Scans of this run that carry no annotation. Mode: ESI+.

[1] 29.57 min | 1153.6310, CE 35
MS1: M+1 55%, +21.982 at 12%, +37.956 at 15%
peak 1108.326 I=100
peak 1090.719 I=50
peak 839.713 I=43
peak 954.830 I=37
peak 1116.362 I=25
peak 998.577 I=13
peak 704.585 I=8

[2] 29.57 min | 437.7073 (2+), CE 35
peak 407.263 I=100
peak 617.414 I=66
peak 450.144 I=65
peak 309.329 I=62
peak 426.543 I=47
peak 428.722 I=27
peak 240.060 I=23
peak 618.456 I=20
peak 606.435 I=17
peak 408.307 I=15
peak 422.168 I=14
peak 451.229 I=14
peak 258.022 I=12
peak 251.079 I=11
peak 420.267 I=9
peak 421.005 I=7
peak 583.908 I=5
peak 423.180 I=5

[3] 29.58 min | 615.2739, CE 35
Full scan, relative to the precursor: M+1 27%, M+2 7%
peak 516.228 I=100
peak 597.316 I=52
peak 571.335 I=45
peak 498.344 I=9
peak 506.117 I=5
peak 527.299 I=5
peak 470.318 I=5
peak 565.445 I=4
peak 579.373 I=4
peak 472.134 I=4
peak 553.367 I=4
peak 585.267 I=3
peak 415.292 I=3
peak 517.351 I=3

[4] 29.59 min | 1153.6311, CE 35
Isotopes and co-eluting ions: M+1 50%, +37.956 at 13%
peak 567.401 I=100
peak 886.514 I=56
peak 790.449 I=27

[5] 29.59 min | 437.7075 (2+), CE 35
peak 407.236 I=100
peak 450.175 I=73
peak 309.349 I=70
peak 617.431 I=68
peak 426.492 I=42
peak 428.872 I=27
peak 240.056 I=21
peak 618.506 I=20
peak 606.412 I=19
peak 408.311 I=18
peak 422.164 I=15
peak 451.318 I=14
peak 251.178 I=11
peak 258.069 I=9
peak 420.035 I=6
peak 420.908 I=6
peak 607.421 I=6
peak 709.401 I=5

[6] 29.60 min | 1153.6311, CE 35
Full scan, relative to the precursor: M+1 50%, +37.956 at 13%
peak 577.384 I=100
peak 442.235 I=12
peak 460.097 I=11
peak 612.349 I=6
peak 424.329 I=5
peak 523.565 I=5
peak 412.178 I=5

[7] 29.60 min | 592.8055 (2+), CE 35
peak 691.404 I=100
peak 494.347 I=90
peak 584.109 I=71
peak 937.519 I=24
peak 692.530 I=20
peak 575.905 I=17
peak 1038.604 I=16
peak 495.371 I=14
peak 1039.541 I=13
peak 809.433 I=11
peak 575.215 I=10
peak 938.571 I=10
peak 476.474 I=9
peak 738.557 I=9
peak 519.958 I=9
peak 828.618 I=8
peak 248.119 I=7
peak 810.549 I=7

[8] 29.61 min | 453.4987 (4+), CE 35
peak 560.963 I=100
peak 532.657 I=86
peak 554.756 I=54
peak 424.021 I=50
peak 437.234 I=46
peak 555.430 I=42
peak 531.280 I=39
peak 438.306 I=38
peak 441.815 I=38
peak 493.674 I=34
peak 537.284 I=33
peak 444.949 I=22
peak 640.417 I=21
peak 641.312 I=21
peak 732.732 I=20
peak 697.275 I=18
peak 540.414 I=16
peak 499.678 I=13

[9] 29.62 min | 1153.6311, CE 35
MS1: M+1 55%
peak 577.428 I=100
peak 460.116 I=22
peak 424.344 I=7
peak 541.279 I=5
peak 523.515 I=4
peak 441.906 I=4

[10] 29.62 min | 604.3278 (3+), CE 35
peak 798.268 I=100
peak 748.747 I=69
peak 640.672 I=20
peak 584.026 I=18
peak 564.871 I=10
peak 689.056 I=9
peak 805.266 I=8
peak 537.263 I=7
peak 704.103 I=6
peak 739.790 I=6
peak 499.547 I=5
peak 840.834 I=4
peak 217.127 I=4
peak 316.284 I=4
peak 789.154 I=4
peak 555.790 I=4
peak 717.918 I=4
peak 699.736 I=4

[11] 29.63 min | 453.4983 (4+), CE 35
peak 561.033 I=100
peak 554.991 I=81
peak 532.722 I=68
peak 424.082 I=46
peak 437.403 I=46
peak 531.351 I=44
peak 640.715 I=35
peak 493.711 I=33
peak 438.360 I=30
peak 441.637 I=21
peak 732.717 I=21
peak 444.912 I=20
peak 697.276 I=17
peak 523.201 I=15
peak 537.218 I=14
peak 540.273 I=14
peak 499.517 I=13
peak 417.157 I=13

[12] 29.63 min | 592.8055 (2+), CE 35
peak 494.340 I=100
peak 691.413 I=97
peak 584.152 I=65
peak 692.410 I=28
peak 937.618 I=21
peak 1038.559 I=19
peak 495.301 I=18
peak 576.014 I=12
peak 575.360 I=12
peak 809.510 I=10
peak 938.673 I=10
peak 810.511 I=9
peak 673.365 I=9
peak 738.507 I=8
peak 520.060 I=8
peak 828.572 I=8
peak 941.553 I=8
peak 510.983 I=7

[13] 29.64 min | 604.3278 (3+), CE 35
peak 798.235 I=100
peak 748.729 I=56
peak 799.246 I=23
peak 583.982 I=19
peak 640.532 I=17
peak 641.304 I=13
peak 749.579 I=10
peak 689.207 I=9
peak 805.238 I=9
peak 564.847 I=8
peak 499.503 I=8
peak 739.795 I=7
peak 217.162 I=5
peak 840.766 I=5
peak 493.929 I=4
peak 316.192 I=4
peak 537.095 I=4
peak 592.834 I=4

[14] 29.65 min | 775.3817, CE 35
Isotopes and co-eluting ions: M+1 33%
peak 559.273 I=100
peak 541.356 I=94
peak 523.350 I=18
peak 561.261 I=12
peak 757.448 I=12
peak 531.411 I=8
peak 490.200 I=5
peak 513.358 I=4

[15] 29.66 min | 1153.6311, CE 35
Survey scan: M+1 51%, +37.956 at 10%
peak 577.320 I=100
peak 442.265 I=9
peak 325.089 I=6
peak 406.972 I=6
peak 460.313 I=6
peak 541.103 I=5
peak 559.522 I=5
peak 840.657 I=3
peak 998.907 I=3

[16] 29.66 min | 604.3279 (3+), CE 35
peak 798.227 I=100
peak 748.725 I=53
peak 640.706 I=19
peak 583.885 I=18
peak 805.243 I=9
peak 689.300 I=9
peak 564.922 I=9
peak 499.505 I=7
peak 739.807 I=6
peak 555.688 I=5
peak 537.272 I=4
peak 703.901 I=4
peak 697.194 I=4
peak 799.182 I=4
peak 700.139 I=4
peak 789.347 I=4
peak 217.091 I=3
peak 745.746 I=3

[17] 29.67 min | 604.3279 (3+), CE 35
peak 798.238 I=100
peak 748.743 I=58
peak 583.964 I=22
peak 640.697 I=21
peak 799.041 I=13
peak 564.912 I=10
peak 689.173 I=10
peak 749.642 I=9
peak 805.259 I=7
peak 555.740 I=6
peak 739.836 I=6
peak 217.123 I=6
peak 840.797 I=5
peak 717.706 I=4
peak 537.543 I=4
peak 1279.716 I=4
peak 499.415 I=4
peak 745.972 I=3

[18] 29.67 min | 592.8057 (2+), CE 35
peak 691.390 I=100
peak 494.318 I=91
peak 584.159 I=62
peak 1038.595 I=30
peak 692.520 I=28
peak 575.442 I=24
peak 495.326 I=23
peak 937.463 I=18
peak 520.115 I=13
peak 738.516 I=12
peak 828.434 I=11
peak 809.392 I=10
peak 810.409 I=10
peak 584.941 I=9
peak 1039.743 I=9
peak 938.595 I=8
peak 511.015 I=7
peak 339.383 I=7

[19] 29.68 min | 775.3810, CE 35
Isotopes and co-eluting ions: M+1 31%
peak 559.311 I=100
peak 541.300 I=92
peak 523.254 I=16
peak 561.379 I=15
peak 531.377 I=8
peak 757.450 I=8
peak 513.246 I=6
peak 490.147 I=4
peak 345.168 I=4
peak 656.486 I=3

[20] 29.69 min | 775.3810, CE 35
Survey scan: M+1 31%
peak 559.308 I=100
peak 541.298 I=79
peak 542.296 I=20
peak 560.296 I=19
peak 523.315 I=14
peak 561.289 I=12
peak 757.372 I=9
peak 531.341 I=8
peak 490.281 I=5
peak 345.216 I=3
peak 524.306 I=3
peak 758.349 I=3
peak 656.330 I=3
peak 513.306 I=3

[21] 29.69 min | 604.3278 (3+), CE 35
peak 798.250 I=100
peak 748.724 I=66
peak 640.515 I=21
peak 583.883 I=20
peak 805.188 I=10
peak 564.911 I=8
peak 641.189 I=7
peak 499.552 I=7
peak 840.819 I=6
peak 555.656 I=6
peak 688.874 I=6
peak 537.295 I=5
peak 781.056 I=5
peak 740.287 I=5
peak 799.197 I=5
peak 697.095 I=4
peak 316.165 I=4
peak 741.388 I=4

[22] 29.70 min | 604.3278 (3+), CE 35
peak 798.276 I=100
peak 748.705 I=82
peak 799.164 I=35
peak 584.072 I=25
peak 640.643 I=22
peak 689.221 I=13
peak 749.569 I=10
peak 564.917 I=9
peak 739.758 I=7
peak 537.213 I=7
peak 555.750 I=6
peak 805.098 I=6
peak 790.080 I=6
peak 565.561 I=5
peak 499.450 I=5
peak 697.333 I=4
peak 805.881 I=4
peak 217.104 I=4

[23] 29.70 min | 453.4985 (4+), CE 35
peak 561.060 I=100
peak 555.164 I=71
peak 532.627 I=62
peak 437.300 I=57
peak 424.074 I=51
peak 438.240 I=38
peak 531.207 I=31
peak 441.787 I=30
peak 640.498 I=27
peak 493.556 I=24
peak 537.313 I=23
peak 697.273 I=19
peak 444.975 I=17
peak 417.112 I=17
peak 523.151 I=17
peak 641.308 I=17
peak 732.657 I=15
peak 499.634 I=14

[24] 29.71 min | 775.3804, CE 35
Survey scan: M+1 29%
peak 559.238 I=100
peak 541.315 I=93
peak 523.261 I=17
peak 561.291 I=13
peak 757.469 I=12
peak 531.306 I=9
peak 490.334 I=5
peak 514.277 I=3
peak 513.331 I=3
peak 470.221 I=3

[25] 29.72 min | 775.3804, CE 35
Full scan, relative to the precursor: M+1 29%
peak 559.282 I=100
peak 541.320 I=82
peak 560.280 I=18
peak 542.297 I=15
peak 523.349 I=13
peak 561.281 I=13
peak 757.394 I=7
peak 531.325 I=6
peak 490.257 I=5
peak 524.267 I=4
peak 513.314 I=3

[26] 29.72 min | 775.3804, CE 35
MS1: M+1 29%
peak 560.333 I=100
peak 542.306 I=80
peak 559.298 I=42
peak 541.375 I=38
peak 561.282 I=34
peak 543.288 I=25
peak 524.421 I=12
peak 562.305 I=12
peak 758.378 I=11
peak 523.488 I=7
peak 532.324 I=6
peak 525.350 I=6
peak 491.271 I=5
peak 759.464 I=5
peak 531.327 I=5
peak 514.341 I=4
peak 490.283 I=4
peak 515.318 I=3

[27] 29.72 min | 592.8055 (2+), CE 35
peak 691.416 I=100
peak 494.354 I=98
peak 584.217 I=85
peak 692.464 I=41
peak 495.407 I=25
peak 937.586 I=21
peak 1038.515 I=20
peak 584.954 I=16
peak 1039.534 I=13
peak 809.488 I=10
peak 738.541 I=10
peak 673.372 I=9
peak 739.496 I=8
peak 828.566 I=8
peak 810.607 I=8
peak 674.484 I=8
peak 248.191 I=7
peak 510.980 I=7

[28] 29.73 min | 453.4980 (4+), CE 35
peak 555.059 I=100
peak 560.963 I=89
peak 532.660 I=77
peak 424.055 I=61
peak 437.330 I=44
peak 531.367 I=34
peak 438.365 I=33
peak 640.699 I=31
peak 441.728 I=30
peak 493.634 I=28
peak 445.025 I=23
peak 537.295 I=19
peak 417.072 I=18
peak 697.147 I=17
peak 540.431 I=14
peak 732.637 I=13
peak 523.358 I=13
peak 217.171 I=12

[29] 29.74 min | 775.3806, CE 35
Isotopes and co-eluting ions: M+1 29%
peak 559.272 I=100
peak 541.335 I=82
peak 560.327 I=28
peak 542.271 I=27
peak 523.293 I=15
peak 561.296 I=14
peak 757.385 I=8
peak 531.331 I=7
peak 524.265 I=5
peak 490.174 I=5
peak 758.506 I=4
peak 562.294 I=3
peak 345.140 I=3

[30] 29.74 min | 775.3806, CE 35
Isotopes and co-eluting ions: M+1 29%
peak 560.300 I=100
peak 542.290 I=92
peak 561.298 I=62
peak 543.322 I=51
peak 559.281 I=43
peak 541.325 I=40
peak 562.352 I=16
peak 524.327 I=15
peak 758.410 I=10
peak 759.471 I=9
peak 525.330 I=9
peak 491.292 I=9
peak 563.320 I=8
peak 523.484 I=8
peak 532.459 I=6
peak 346.361 I=6
peak 490.247 I=5
peak 515.339 I=5

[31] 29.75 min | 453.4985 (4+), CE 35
peak 561.042 I=100
peak 555.053 I=74
peak 532.650 I=68
peak 424.141 I=55
peak 493.658 I=34
peak 437.375 I=33
peak 438.221 I=30
peak 441.838 I=29
peak 531.382 I=28
peak 445.043 I=22
peak 641.099 I=18
peak 697.162 I=16
peak 537.297 I=14
peak 516.622 I=14
peak 732.790 I=13
peak 640.475 I=13
peak 523.458 I=12
peak 499.719 I=12

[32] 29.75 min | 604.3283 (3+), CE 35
peak 798.227 I=100
peak 748.628 I=56
peak 799.204 I=26
peak 640.598 I=23
peak 584.033 I=21
peak 749.601 I=18
peak 564.951 I=15
peak 499.536 I=10
peak 840.841 I=9
peak 1768.857 I=9
peak 537.164 I=7
peak 805.682 I=6
peak 789.391 I=6
peak 565.661 I=6
peak 555.489 I=6
peak 805.000 I=5
peak 217.156 I=5
peak 689.307 I=5

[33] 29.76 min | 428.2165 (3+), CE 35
peak 485.311 I=100
peak 380.277 I=50
peak 416.633 I=45
peak 533.897 I=31
peak 296.219 I=28
peak 269.233 I=17
peak 567.513 I=12
peak 489.730 I=12
peak 506.219 I=10
peak 356.221 I=10
peak 471.313 I=9
peak 308.844 I=9
peak 422.436 I=7
peak 498.926 I=7
peak 545.440 I=7
peak 410.654 I=7
peak 316.193 I=7
peak 378.690 I=6

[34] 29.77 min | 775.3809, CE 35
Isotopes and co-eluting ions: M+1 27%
peak 542.292 I=100
peak 560.271 I=100
peak 561.320 I=98
peak 543.305 I=77
peak 559.334 I=46
peak 541.315 I=37
peak 524.274 I=19
peak 562.313 I=17
peak 759.450 I=15
peak 525.297 I=13
peak 532.284 I=10
peak 563.348 I=10
peak 758.459 I=8
peak 491.293 I=7
peak 492.256 I=6
peak 523.296 I=6
peak 345.178 I=6
peak 531.348 I=5

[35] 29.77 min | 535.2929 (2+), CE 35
peak 691.380 I=100
peak 379.296 I=67
peak 526.508 I=62
peak 518.053 I=23
peak 692.448 I=20
peak 658.756 I=20
peak 923.660 I=19
peak 694.547 I=14
peak 480.813 I=14
peak 380.412 I=13
peak 822.598 I=13
peak 652.767 I=13
peak 361.352 I=12
peak 924.599 I=11
peak 828.451 I=10
peak 462.449 I=10
peak 823.585 I=9
peak 623.496 I=9

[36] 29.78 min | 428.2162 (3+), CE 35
peak 485.388 I=100
peak 533.858 I=41
peak 380.253 I=35
peak 416.586 I=35
peak 296.139 I=27
peak 490.245 I=12
peak 422.222 I=11
peak 567.450 I=10
peak 269.182 I=9
peak 410.622 I=9
peak 471.284 I=9
peak 498.973 I=8
peak 545.437 I=8
peak 308.703 I=8
peak 631.488 I=7
peak 506.386 I=6
peak 534.471 I=6
peak 316.220 I=6

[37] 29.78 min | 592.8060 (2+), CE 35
peak 691.394 I=100
peak 494.358 I=97
peak 584.166 I=92
peak 692.499 I=33
peak 937.544 I=27
peak 495.385 I=26
peak 1038.587 I=24
peak 809.614 I=14
peak 575.225 I=14
peak 938.706 I=14
peak 1039.641 I=12
peak 585.000 I=12
peak 519.879 I=12
peak 810.540 I=10
peak 828.479 I=9
peak 738.422 I=9
peak 673.398 I=8
peak 575.917 I=7

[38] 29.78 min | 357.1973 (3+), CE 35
peak 345.635 I=100
peak 462.462 I=17
peak 339.889 I=10
peak 337.199 I=5
peak 336.284 I=5
peak 453.372 I=4
peak 411.806 I=3

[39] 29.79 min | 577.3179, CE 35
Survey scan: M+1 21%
peak 460.203 I=100
peak 442.160 I=52
peak 424.156 I=25
peak 559.259 I=20
peak 541.385 I=16
peak 432.225 I=7
peak 523.284 I=5
peak 371.210 I=5
peak 389.155 I=5
peak 406.087 I=4
peak 343.039 I=3
peak 361.169 I=3
peak 377.275 I=3

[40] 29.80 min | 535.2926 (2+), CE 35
peak 691.406 I=100
peak 526.588 I=72
peak 379.280 I=62
peak 692.501 I=34
peak 923.606 I=23
peak 822.509 I=18
peak 361.331 I=16
peak 828.430 I=12
peak 517.789 I=11
peak 462.505 I=11
peak 694.522 I=10
peak 924.559 I=10
peak 652.787 I=9
peak 380.377 I=9
peak 480.985 I=8
peak 823.635 I=7
peak 673.404 I=7
peak 658.658 I=7

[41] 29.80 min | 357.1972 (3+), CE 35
peak 345.615 I=100
peak 339.877 I=11
peak 462.333 I=11
peak 337.345 I=5
peak 453.489 I=4
peak 336.162 I=4
peak 411.826 I=3

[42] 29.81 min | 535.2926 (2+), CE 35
peak 691.379 I=100
peak 379.277 I=70
peak 526.625 I=69
peak 692.420 I=35
peak 923.548 I=24
peak 822.552 I=20
peak 518.100 I=18
peak 527.496 I=14
peak 361.275 I=13
peak 823.624 I=12
peak 380.357 I=11
peak 623.518 I=11
peak 673.468 I=10
peak 828.468 I=10
peak 694.475 I=9
peak 924.641 I=9
peak 462.406 I=6
peak 248.118 I=5

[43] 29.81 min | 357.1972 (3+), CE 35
peak 345.723 I=100
peak 462.515 I=11
peak 340.002 I=9
peak 337.327 I=6
peak 351.308 I=5
peak 453.794 I=3

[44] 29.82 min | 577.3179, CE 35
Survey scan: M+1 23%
peak 460.235 I=100
peak 442.162 I=51
peak 424.193 I=27
peak 541.259 I=22
peak 559.322 I=19
peak 432.233 I=8
peak 371.229 I=7
peak 389.242 I=7
peak 523.314 I=4
peak 377.186 I=4
peak 406.107 I=4
peak 343.159 I=4
peak 361.125 I=3

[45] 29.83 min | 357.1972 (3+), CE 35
peak 345.603 I=100
peak 462.328 I=13
peak 339.910 I=12
peak 337.317 I=7
peak 431.883 I=5
peak 453.325 I=4
peak 336.233 I=4
peak 411.769 I=4

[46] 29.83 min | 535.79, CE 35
peak 526.628 I=100
peak 379.279 I=98
peak 527.408 I=21
peak 517.784 I=20
peak 380.390 I=19
peak 361.410 I=15
peak 518.587 I=14
peak 447.240 I=8
peak 248.172 I=7
peak 362.347 I=6
peak 376.225 I=4
peak 359.210 I=4
peak 429.258 I=4
peak 358.288 I=4

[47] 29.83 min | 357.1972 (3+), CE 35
peak 345.697 I=100
peak 462.451 I=11
peak 340.018 I=10
peak 337.296 I=5
peak 351.278 I=4
peak 453.520 I=3
peak 431.955 I=3

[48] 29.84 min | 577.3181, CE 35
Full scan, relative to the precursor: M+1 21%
peak 460.213 I=100
peak 442.279 I=53
peak 424.190 I=25
peak 559.314 I=24
peak 541.268 I=16
peak 371.274 I=7
peak 432.331 I=7
peak 389.173 I=7
peak 361.213 I=5
peak 523.285 I=5
peak 377.229 I=5
peak 343.133 I=3

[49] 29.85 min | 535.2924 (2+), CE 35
peak 691.441 I=100
peak 526.751 I=99
peak 379.299 I=70
peak 692.432 I=40
peak 822.533 I=27
peak 923.554 I=22
peak 518.107 I=17
peak 361.338 I=14
peak 380.319 I=14
peak 924.585 I=13
peak 828.458 I=13
peak 462.607 I=11
peak 694.418 I=11
peak 823.540 I=9
peak 623.474 I=8
peak 673.422 I=7
peak 248.254 I=6
peak 429.330 I=5

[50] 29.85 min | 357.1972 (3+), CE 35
peak 345.676 I=100
peak 462.490 I=14
peak 340.000 I=12
peak 351.233 I=6
peak 337.346 I=5
peak 453.500 I=4
peak 432.042 I=3

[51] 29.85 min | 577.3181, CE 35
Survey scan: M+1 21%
peak 460.225 I=100
peak 442.162 I=42
peak 424.226 I=20
peak 461.228 I=19
peak 559.295 I=18
peak 541.321 I=11
peak 443.288 I=9
peak 425.287 I=7
peak 371.178 I=7
peak 432.304 I=6
peak 560.383 I=5
peak 389.252 I=5
peak 542.387 I=5
peak 523.254 I=4
peak 377.335 I=3

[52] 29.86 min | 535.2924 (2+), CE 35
peak 691.410 I=100
peak 379.319 I=75
peak 526.671 I=69
peak 692.436 I=41
peak 923.606 I=22
peak 822.553 I=20
peak 380.414 I=19
peak 527.517 I=15
peak 924.615 I=14
peak 694.495 I=14
peak 361.307 I=13
peak 462.662 I=10
peak 823.602 I=9
peak 693.470 I=9
peak 828.519 I=9
peak 517.763 I=9
peak 518.557 I=7
peak 623.514 I=7

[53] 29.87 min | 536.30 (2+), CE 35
peak 691.386 I=100
peak 526.696 I=85
peak 379.283 I=79
peak 692.414 I=49
peak 527.446 I=26
peak 923.555 I=24
peak 822.531 I=23
peak 380.313 I=19
peak 924.566 I=13
peak 517.878 I=12
peak 361.316 I=12
peak 828.477 I=12
peak 823.602 I=12
peak 518.568 I=11
peak 694.476 I=11
peak 462.543 I=11
peak 623.478 I=10
peak 693.438 I=9

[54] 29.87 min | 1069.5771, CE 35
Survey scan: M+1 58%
peak 691.426 I=100
peak 1051.603 I=64
peak 923.599 I=61
peak 810.479 I=58
peak 1052.641 I=58
peak 822.518 I=40
peak 828.466 I=38
peak 905.572 I=29
peak 941.672 I=25
peak 673.474 I=20
peak 694.597 I=17
peak 364.346 I=13
peak 527.339 I=13
peak 804.603 I=12
peak 545.444 I=11
peak 1034.622 I=10
peak 676.611 I=9
peak 444.310 I=8

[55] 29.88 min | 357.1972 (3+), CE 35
peak 345.787 I=100
peak 351.303 I=16
peak 462.610 I=13
peak 340.176 I=9
peak 337.201 I=4
peak 453.623 I=3
peak 412.061 I=3

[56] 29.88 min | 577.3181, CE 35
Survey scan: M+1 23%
peak 460.202 I=100
peak 442.148 I=38
peak 424.167 I=21
peak 461.309 I=20
peak 559.296 I=20
peak 541.327 I=15
peak 443.249 I=10
peak 560.349 I=5
peak 432.270 I=5
peak 371.154 I=5
peak 425.267 I=5
peak 389.109 I=5
peak 523.235 I=4
peak 542.422 I=4

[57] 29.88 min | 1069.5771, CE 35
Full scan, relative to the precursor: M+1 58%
peak 691.381 I=100
peak 1052.623 I=78
peak 1051.620 I=61
peak 923.580 I=54
peak 810.492 I=47
peak 822.493 I=36
peak 828.438 I=33
peak 692.436 I=29
peak 924.596 I=26
peak 1053.606 I=25
peak 811.493 I=22
peak 694.517 I=21
peak 941.556 I=19
peak 905.652 I=17
peak 906.661 I=15
peak 673.392 I=15
peak 823.590 I=15
peak 527.307 I=13

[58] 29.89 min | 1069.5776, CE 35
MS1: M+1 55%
peak 691.499 I=100
peak 810.544 I=67
peak 1051.682 I=61
peak 923.539 I=56
peak 1052.594 I=43
peak 822.622 I=37
peak 828.501 I=34
peak 905.495 I=27
peak 941.522 I=24
peak 694.519 I=19
peak 673.355 I=18
peak 1034.583 I=15
peak 804.486 I=13
peak 545.276 I=11
peak 364.302 I=11
peak 527.248 I=11
peak 676.489 I=9
peak 594.441 I=9

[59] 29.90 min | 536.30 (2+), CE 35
peak 691.382 I=100
peak 526.680 I=76
peak 379.274 I=68
peak 692.423 I=47
peak 822.519 I=25
peak 923.636 I=22
peak 518.040 I=19
peak 361.362 I=19
peak 380.396 I=18
peak 527.566 I=16
peak 828.488 I=15
peak 924.695 I=13
peak 693.488 I=12
peak 823.633 I=11
peak 623.467 I=11
peak 694.494 I=10
peak 248.176 I=9
peak 462.601 I=9

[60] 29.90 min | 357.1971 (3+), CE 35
peak 345.837 I=100
peak 351.320 I=16
peak 462.596 I=12
peak 340.206 I=8
peak 337.078 I=4
peak 453.676 I=4
peak 412.032 I=3

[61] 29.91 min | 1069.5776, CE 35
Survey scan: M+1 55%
peak 691.386 I=100
peak 1052.608 I=98
peak 810.491 I=57
peak 692.501 I=55
peak 1051.610 I=48
peak 924.594 I=47
peak 1053.661 I=46
peak 923.612 I=42
peak 822.487 I=36
peak 828.495 I=33
peak 811.536 I=27
peak 829.551 I=25
peak 694.480 I=23
peak 941.533 I=20
peak 823.512 I=20
peak 673.439 I=17
peak 906.584 I=15
peak 527.404 I=15

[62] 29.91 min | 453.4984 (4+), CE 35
peak 554.952 I=100
peak 560.906 I=94
peak 532.709 I=54
peak 493.632 I=43
peak 438.292 I=37
peak 531.269 I=36
peak 423.970 I=36
peak 437.320 I=35
peak 640.710 I=31
peak 445.108 I=26
peak 441.765 I=23
peak 537.305 I=21
peak 499.564 I=18
peak 523.354 I=16
peak 697.138 I=15
peak 417.169 I=12
peak 516.755 I=11
peak 540.109 I=10

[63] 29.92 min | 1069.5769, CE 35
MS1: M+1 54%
peak 691.471 I=100
peak 1051.653 I=65
peak 923.535 I=56
peak 810.496 I=49
peak 1052.622 I=46
peak 828.559 I=36
peak 822.519 I=35
peak 905.516 I=23
peak 941.526 I=20
peak 673.468 I=17
peak 694.474 I=17
peak 527.379 I=14
peak 804.528 I=13
peak 444.266 I=11
peak 1034.589 I=10
peak 805.472 I=10
peak 906.582 I=9
peak 364.263 I=8

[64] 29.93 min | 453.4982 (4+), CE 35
peak 560.966 I=100
peak 532.610 I=83
peak 554.989 I=81
peak 531.267 I=40
peak 423.999 I=39
peak 437.293 I=37
peak 438.154 I=35
peak 640.617 I=30
peak 441.709 I=22
peak 493.653 I=22
peak 697.229 I=20
peak 537.298 I=19
peak 732.694 I=18
peak 499.473 I=18
peak 417.039 I=17
peak 516.500 I=13
peak 444.813 I=12
peak 217.047 I=10

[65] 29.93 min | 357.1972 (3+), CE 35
peak 345.794 I=100
peak 351.304 I=17
peak 462.633 I=12
peak 340.210 I=9
peak 337.423 I=6

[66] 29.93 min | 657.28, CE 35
peak 648.244 I=100
peak 424.349 I=66
peak 540.162 I=44
peak 524.342 I=39
peak 541.275 I=37
peak 442.175 I=27
peak 639.351 I=27
peak 523.294 I=26
peak 649.039 I=23
peak 522.139 I=21
peak 559.323 I=20
peak 640.227 I=16
peak 525.442 I=11
peak 472.282 I=11
peak 371.143 I=10
peak 359.155 I=9
peak 496.052 I=8
peak 605.399 I=8

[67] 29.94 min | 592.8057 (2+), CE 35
peak 691.377 I=100
peak 494.364 I=93
peak 584.611 I=35
peak 583.910 I=33
peak 692.427 I=28
peak 495.384 I=25
peak 575.541 I=21
peak 937.527 I=21
peak 1038.695 I=20
peak 738.590 I=12
peak 938.536 I=11
peak 810.575 I=11
peak 828.546 I=11
peak 511.035 I=10
peak 1039.705 I=9
peak 809.552 I=9
peak 673.435 I=7
peak 520.071 I=7

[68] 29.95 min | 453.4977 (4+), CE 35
peak 560.931 I=100
peak 554.893 I=75
peak 532.646 I=68
peak 424.011 I=62
peak 493.641 I=38
peak 438.236 I=37
peak 437.356 I=34
peak 640.663 I=28
peak 531.263 I=28
peak 441.743 I=28
peak 732.655 I=27
peak 444.893 I=22
peak 537.058 I=20
peak 499.722 I=20
peak 697.138 I=19
peak 523.229 I=17
peak 540.384 I=17
peak 417.054 I=13

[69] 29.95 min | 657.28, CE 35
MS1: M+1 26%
peak 648.604 I=100
peak 424.262 I=92
peak 524.351 I=63
peak 647.901 I=55
peak 541.372 I=53
peak 540.168 I=47
peak 639.308 I=41
peak 523.304 I=37
peak 442.138 I=33
peak 559.302 I=30
peak 522.174 I=24
peak 525.450 I=20
peak 371.255 I=16
peak 640.332 I=12
peak 472.224 I=11
peak 359.363 I=10
peak 622.472 I=10
peak 605.521 I=9

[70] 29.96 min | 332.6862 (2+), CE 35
peak 551.374 I=100
peak 422.320 I=97
peak 243.022 I=34
peak 552.305 I=20
peak 215.080 I=19
peak 324.010 I=15
peak 423.365 I=14
peak 518.465 I=7
peak 482.394 I=5
peak 314.979 I=5
peak 533.352 I=4
peak 294.173 I=3

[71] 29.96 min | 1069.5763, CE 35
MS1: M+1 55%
peak 691.395 I=100
peak 1052.653 I=78
peak 692.475 I=58
peak 1051.633 I=50
peak 924.605 I=49
peak 810.500 I=45
peak 1053.713 I=43
peak 923.532 I=42
peak 822.536 I=34
peak 811.549 I=29
peak 828.473 I=27
peak 829.535 I=25
peak 673.419 I=24
peak 823.668 I=23
peak 942.699 I=20
peak 906.522 I=19
peak 905.627 I=19
peak 805.613 I=17

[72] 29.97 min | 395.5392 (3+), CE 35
peak 383.942 I=100
peak 519.880 I=16
peak 489.363 I=6
peak 378.232 I=5
peak 510.901 I=5
peak 374.575 I=5
peak 469.331 I=5
peak 494.383 I=4
peak 337.397 I=3

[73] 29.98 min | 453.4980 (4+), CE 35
peak 561.004 I=100
peak 555.041 I=90
peak 532.730 I=72
peak 437.333 I=53
peak 424.075 I=52
peak 531.314 I=44
peak 640.654 I=35
peak 438.281 I=31
peak 444.873 I=27
peak 493.604 I=26
peak 499.589 I=19
peak 732.746 I=19
peak 537.192 I=19
peak 697.223 I=18
peak 523.360 I=18
peak 441.833 I=16
peak 540.319 I=14
peak 516.557 I=12

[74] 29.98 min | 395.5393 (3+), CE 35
peak 383.908 I=100
peak 519.845 I=14
peak 489.326 I=7
peak 337.373 I=6
peak 378.157 I=5
peak 510.976 I=5
peak 469.345 I=4
peak 494.450 I=3
peak 374.465 I=3

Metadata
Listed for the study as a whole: food metagenome, blank sample
Instrument: LTQ-FT (Thermo Fisher Scientific)
This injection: organism: food metagenome; food: Yogurt
Study: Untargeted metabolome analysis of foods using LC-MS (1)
